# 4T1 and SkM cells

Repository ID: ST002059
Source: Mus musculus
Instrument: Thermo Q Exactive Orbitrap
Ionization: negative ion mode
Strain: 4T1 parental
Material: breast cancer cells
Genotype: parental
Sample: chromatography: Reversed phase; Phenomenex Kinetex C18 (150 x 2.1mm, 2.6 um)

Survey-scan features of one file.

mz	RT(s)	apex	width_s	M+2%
116.024	189	2.4e4	5	-
117.019	189	2.3e4	2	-
155.035	189	2.0e4	3	-
156.031	189	1.5e4	3	-
124.014	189	1.2e4	2	-
130.027	189	1.0e4	2	-
119.024	189	9.1e3	4	-
186.041	189	7.4e3	3	-
123.030	189	6.8e3	3	-
158.035	189	4.9e3	3	-
513.363	189	4.2e3	3	-
765.556	189	3.8e3	13	-
647.306	189	3.6e3	13	-
185.046	189	3.2e3	3	-
442.265	189	3.0e3	5	-
309.174	189	3.0e3	8	-
283.104	189	2.8e3	6	-
421.148	189	2.6e3	4	-
389.098	189	2.3e3	5	-
213.015	189	3.6e3	5	-
99.007	189	2.8e3	5	-
295.264	190	8.7e3	3	-
166.993	190	3.6e3	24	-
208.934	190	3.2e3	10	-
443.259	190	3.1e3	9	-
181.036	190	3.1e3	18	-
223.125	190	2.9e3	4	-
663.488	191	4.4e3	27	-
407.265	191	4.4e3	3	-
91.002	191	3.8e3	12	-
757.527	191	3.5e3	5	-
462.351	191	3.1e3	5	-
138.943	191	2.6e3	4	-
109.941	191	2.4e3	5	-
276.054	191	4.5e3	23	-
187.097	191	3.9e3	6	-
143.990	191	3.2e3	5	-
756.530	191	2.9e3	8	-
159.102	191	2.7e3	17	-
111.007	191	2.6e3	8	-
249.153	191	2.5e3	4	-
154.946	192	3.3e3	8	-
138.940	192	3.2e3	14	-
487.418	192	2.3e3	5	-
114.935	193	9.6e3	33	-
184.937	193	4.9e3	11	-
295.086	193	2.4e3	4	-
459.327	193	1.1e4	4	-
209.102	193	2.6e3	11	-
161.099	193	2.5e3	5	-
90.008	194	5.0e4	5	-
108.019	194	3.0e4	3	-
93.008	194	2.1e4	3	-
94.003	194	9.9e3	4	-
97.003	194	7.6e3	8	-
85.003	194	4.5e3	6	-
171.019	194	3.1e3	3	-
157.024	194	3.2e3	5	-
279.163	194	2.2e3	4	-
437.304	194	2.1e3	5	-
199.133	194	1.9e3	3	-
125.899	195	8.3e3	7	-
513.358	195	4.1e3	5	-
181.036	195	4.0e3	3	-
145.032	195	3.8e3	15	-
794.547	195	3.8e3	8	-
371.138	195	3.4e3	5	-
756.529	195	3.1e3	9	-
254.221	195	2.9e3	5	-
185.154	195	2.8e3	4	-
309.174	195	2.7e3	6	-
124.014	195	2.2e4	10	-
451.325	195	2.1e4	34	-
594.375	195	1.4e4	34	-
295.264	195	6.6e3	2	-
79.956	195	4.9e3	9	-
144.991	195	4.7e3	4	-
187.006	195	4.5e3	4	-
571.326	195	4.5e3	10	-
677.449	195	4.3e3	12	-
561.438	195	4.2e3	19	-
149.993	195	4.2e3	28	-
266.151	195	3.9e3	12	-
162.019	195	2.8e3	5	-
297.120	196	6.0e3	38	-
701.540	196	5.9e3	24	-
327.180	196	3.8e3	11	-
132.019	196	1.9e4	12	-
140.024	196	1.0e4	3	-
128.012	196	9.2e3	5	-
144.043	196	8.9e3	6	-
207.042	196	8.3e3	9	-
208.062	196	6.7e3	8	-
169.015	196	4.2e3	5	-
182.988	196	2.6e3	9	-
473.385	197	2.9e4	55	-
125.899	197	1.1e4	5	-
298.156	197	6.1e3	10	-
152.001	197	5.9e3	29	-
513.365	197	4.8e3	4	-
